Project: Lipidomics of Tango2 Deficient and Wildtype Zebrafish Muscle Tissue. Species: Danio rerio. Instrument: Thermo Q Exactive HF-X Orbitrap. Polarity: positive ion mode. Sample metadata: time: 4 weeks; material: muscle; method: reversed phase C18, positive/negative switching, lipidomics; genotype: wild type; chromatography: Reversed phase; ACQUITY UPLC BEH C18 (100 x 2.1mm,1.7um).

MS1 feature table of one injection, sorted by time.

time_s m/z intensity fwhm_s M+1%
585 1670.180 3.1e7 6 84
585 1716.197 1.5e7 5 74
585 798.543 1.4e7 6 53
585 1696.189 1.3e7 4 -
585 335.258 1.1e7 10 -
585 656.525 8.9e6 5 -
585 1680.191 7.2e6 6 -
585 1678.180 7.0e6 6 -
585 1496.103 5.8e6 6 -
585 429.373 5.5e6 8 -
585 857.589 5.2e6 8 -
585 1057.298 4.4e6 8 -
586 735.602 8.9e7 6 47
586 830.570 2.5e7 8 54
586 818.569 2.5e7 8 -
586 910.632 1.8e7 7 68
586 804.553 1.2e7 11 51
586 639.498 1.2e7 6 -
586 722.568 9.6e6 6 -
586 1595.150 8.9e6 8 -
586 880.585 7.9e6 7 -
586 874.596 7.0e6 8 -
586 569.541 5.8e6 5 -
586 852.608 5.7e6 6 -
586 824.539 5.1e6 12 -
586 383.331 4.3e6 8 -
587 1538.119 7.7e7 13 88
587 730.540 7.5e7 7 49
587 858.565 6.9e7 5 -
587 1536.141 4.2e7 7 92
587 1573.141 3.9e7 11 98
587 810.528 3.6e7 8 57
587 717.544 3.5e7 6 -
587 601.519 3.1e7 15 46
587 727.576 2.8e7 6 40
587 626.522 2.8e7 10 -
587 713.514 2.4e7 6 -
587 637.520 2.2e7 10 -
587 1510.130 1.9e7 6 113
587 816.553 1.5e7 8 52
